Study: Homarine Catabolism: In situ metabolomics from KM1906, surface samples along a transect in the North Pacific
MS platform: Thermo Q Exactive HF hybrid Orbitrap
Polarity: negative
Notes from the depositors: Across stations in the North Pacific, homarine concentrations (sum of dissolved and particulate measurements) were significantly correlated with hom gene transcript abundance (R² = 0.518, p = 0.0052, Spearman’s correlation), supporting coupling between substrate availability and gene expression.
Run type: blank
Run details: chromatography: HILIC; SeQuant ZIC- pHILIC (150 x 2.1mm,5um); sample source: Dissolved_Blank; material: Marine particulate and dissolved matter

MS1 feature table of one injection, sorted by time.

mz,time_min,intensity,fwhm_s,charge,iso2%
108.019,15.95,2.3e5,8,-,-
147.067,15.95,2.1e5,7,-,-
97.040,15.95,2.1e5,4,-,-
125.035,15.95,2.0e5,6,-,-
65.997,15.95,2.0e5,10,-,-
149.046,15.95,1.8e5,7,-,-
84.019,15.95,1.5e5,9,-,-
121.040,15.95,1.5e5,7,-,-
67.029,15.95,1.5e5,10,-,-
99.019,15.95,1.4e5,11,-,-
152.046,15.95,1.2e5,10,-,-
114.019,15.95,1.1e5,19,-,-
172.062,15.95,1.1e5,6,-,-
227.037,15.95,1.1e5,15,-,-
69.008,15.95,1.1e5,8,-,-
216.089,15.95,9.5e4,7,-,-
173.083,15.95,9.3e4,23,-,-
173.046,15.95,9.1e4,8,-,-
135.055,15.95,8.8e4,9,-,-
72.992,15.95,7.0e4,6,-,-
138.910,15.95,4.5e4,8,-,-
186.078,15.96,1.7e5,10,-,-
165.077,15.96,7.4e4,6,-,-
112.998,15.98,6.0e4,21,-,-
61.001,15.99,2.5e5,12,-,-
313.931,15.99,5.6e4,7,-,-
228.050,16.01,6.6e4,13,-,-
78.966,16.01,6.5e4,4,-,-
123.970,16.01,4.5e4,17,-,-
144.056,16.04,1.1e5,8,-,-
360.889,16.04,6.1e4,6,-,-
197.957,16.06,5.2e4,29,-,-
212.240,16.07,1.1e5,20,-,-
420.855,16.07,9.9e4,19,-,-
61.037,16.07,7.2e4,12,-,-
216.921,16.07,5.6e4,12,-,-
380.863,16.09,8.7e4,106,-,-
135.035,16.09,8.3e4,37,-,-
61.970,16.09,6.0e4,14,-,-
124.050,16.10,9.6e4,6,-,-
133.059,16.10,8.3e4,11,-,-
191.057,16.10,6.6e4,12,-,-
123.019,16.10,5.4e4,15,-,-
99.925,16.12,1.1e5,81,-,-
212.131,16.15,1.4e5,25,-,-
146.035,16.15,8.6e4,12,-,-
196.910,16.15,6.1e4,18,-,-
215.083,16.15,6.0e4,23,-,-
200.986,16.17,7.3e4,8,-,-
123.992,16.17,4.3e4,8,-,-
198.954,16.18,1.6e5,189,-,-
125.035,16.20,1.7e5,9,-,-
99.019,16.20,1.1e5,15,-,-
117.091,16.21,7.5e4,20,-,-
114.933,16.23,2.0e5,64,-,-
192.911,16.23,1.7e5,73,-,-
350.861,16.23,1.4e5,43,-,-
274.881,16.23,9.7e4,34,-,-
146.097,16.23,7.0e4,27,-,-
61.009,16.23,6.4e4,7,-,-
143.070,16.23,5.9e4,31,-,-
95.024,16.26,3.2e5,4,-,-
121.051,16.26,3.2e5,23,-,-
171.067,16.26,3.1e5,4,-,-
82.040,16.26,3.1e5,8,-,-
108.019,16.26,3.0e5,6,-,-
123.055,16.26,2.8e5,16,-,-
111.055,16.26,2.8e5,9,-,-
159.067,16.26,2.6e5,4,-,-
133.051,16.26,2.4e5,23,-,-
124.051,16.26,2.4e5,9,-,-
138.066,16.26,2.4e5,8,-,-
118.040,16.26,2.3e5,28,-,-
175.062,16.26,2.3e5,5,-,-
65.997,16.26,2.1e5,11,-,-
93.008,16.26,1.8e5,8,-,-
111.019,16.26,1.6e5,25,-,-
187.062,16.26,1.3e5,28,-,-
144.056,16.26,1.3e5,9,-,-
140.046,16.26,1.2e5,20,-,-
166.061,16.26,1.2e5,12,-,-
164.046,16.26,1.2e5,13,-,-
160.051,16.26,1.1e5,29,-,-
96.008,16.26,1.1e5,15,-,-
138.030,16.26,1.1e5,14,-,-
67.029,16.26,1.1e5,21,-,-
113.035,16.26,1.0e5,12,-,-
134.071,16.26,9.9e4,12,-,-
173.046,16.26,9.4e4,18,-,-
161.082,16.26,8.9e4,11,-,-
116.024,16.26,8.5e4,22,-,-
89.023,16.26,8.5e4,21,-,-
120.019,16.26,8.0e4,7,-,-
129.030,16.26,7.0e4,9,-,-
180.958,16.26,5.1e4,6,-,-
358.881,16.27,1.6e5,188,1,-
123.923,16.27,5.0e4,18,-,-
178.903,16.29,7.1e4,17,-,-
72.008,16.29,5.9e4,26,-,-
299.913,16.29,5.8e4,8,-,-
61.001,16.31,3.0e5,13,-,-
107.049,16.31,4.9e4,16,-,-
118.926,16.32,1.1e5,65,-,-
165.019,16.32,7.9e4,14,-,-
63.961,16.32,6.3e4,6,-,-
235.121,16.32,6.2e4,23,-,-
118.941,16.34,4.9e4,7,-,-
536.817,16.34,4.3e4,6,-,-
209.009,16.37,1.2e5,12,-,-
135.055,16.37,6.1e4,8,-,-
78.958,16.37,5.8e4,26,-,-
131.035,16.38,3.0e5,5,-,-
212.235,16.38,2.4e5,10,-,-
157.051,16.38,2.2e5,7,-,-
90.009,16.38,1.8e5,3,-,-
146.072,16.38,9.7e4,6,-,-
119.024,16.38,9.2e4,29,-,-
133.040,16.38,8.4e4,15,-,-
161.046,16.38,7.5e4,7,-,-
227.033,16.40,1.1e5,84,-,-
100.039,16.40,7.3e4,23,-,-
134.071,16.40,7.1e4,10,-,-
150.030,16.40,5.7e4,10,-,-
420.855,16.42,7.2e4,16,-,-
115.003,16.42,6.7e4,17,-,-
140.965,16.42,5.2e4,11,-,-
319.900,16.42,4.7e4,14,-,-
61.009,16.43,6.2e4,9,-,-
99.044,16.43,4.5e4,7,-,-
197.957,16.45,6.0e4,21,-,-
123.967,16.46,5.0e4,5,-,-
137.940,16.46,4.0e4,17,-,-
77.968,16.48,7.7e4,85,-,-
200.986,16.49,6.0e4,16,-,-
273.883,16.53,1.8e5,57,-,-
171.138,16.54,1.0e5,8,-,-
215.082,16.57,6.1e4,11,-,-
72.992,16.57,5.5e4,15,-,-
536.817,16.57,5.0e4,6,-,-
398.873,16.59,1.4e5,22,-,-
93.019,16.60,1.1e5,6,-,-
135.035,16.63,9.3e4,62,-,-
100.039,16.63,7.0e4,9,-,-
228.050,16.63,4.9e4,10,-,-
196.935,16.65,4.6e4,5,-,-
123.895,16.65,4.1e4,11,-,-
152.046,16.67,9.4e4,7,-,-
140.046,16.67,8.8e4,5,-,-
96.056,16.67,8.3e4,6,-,-
88.003,16.67,6.8e4,33,-,-
150.030,16.67,5.9e4,7,-,-
117.091,16.67,5.9e4,7,-,-
160.051,16.67,5.1e4,6,-,-
199.170,16.68,9.9e4,148,-,-
360.889,16.68,6.1e4,19,-,-
82.960,16.68,4.0e4,16,-,-
120.056,16.70,3.2e5,8,-,-
163.062,16.70,3.1e5,8,-,-
131.035,16.70,2.2e5,5,-,-
90.009,16.70,1.4e5,6,-,-
190.073,16.70,9.4e4,8,-,-
119.024,16.70,7.9e4,6,-,-
146.072,16.70,7.5e4,9,-,-
172.062,16.70,7.0e4,6,-,-
78.966,16.70,6.1e4,8,-,-
202.073,16.70,5.4e4,7,-,-
118.941,16.71,6.6e4,15,-,-
61.037,16.71,6.5e4,12,-,-
458.840,16.73,8.0e4,40,-,-
414.876,16.73,6.3e4,51,-,-
204.913,16.74,7.8e4,86,-,-
337.899,16.74,4.7e4,8,-,-
380.863,16.76,8.3e4,4,-,-
165.019,16.76,6.6e4,20,-,-
122.967,16.77,2.6e5,63,-,-
92.049,16.77,2.4e5,246,-,-
283.630,16.77,7.3e4,150,-,-
111.055,16.79,3.2e5,5,-,-
150.066,16.79,3.1e5,7,-,-
124.051,16.79,2.9e5,5,-,-
82.040,16.79,2.9e5,4,-,-
107.024,16.79,2.8e5,7,-,-
157.051,16.79,2.7e5,5,-,-
133.051,16.79,2.6e5,7,-,-
108.019,16.79,2.5e5,7,-,-
159.067,16.79,2.5e5,7,-,-
97.040,16.79,2.2e5,5,-,-
121.040,16.79,2.2e5,7,-,-
93.008,16.79,2.2e5,8,-,-
125.035,16.79,2.2e5,4,-,-
189.078,16.79,2.1e5,10,-,-
138.066,16.79,2.0e5,9,-,-
99.019,16.79,2.0e5,6,-,-
111.019,16.79,1.9e5,6,-,-
161.046,16.79,1.9e5,6,-,-
149.046,16.79,1.8e5,15,-,-
69.008,16.79,1.8e5,5,-,-
147.067,16.79,1.7e5,6,-,-
187.062,16.79,1.7e5,7,-,-
177.077,16.79,1.6e5,14,-,-
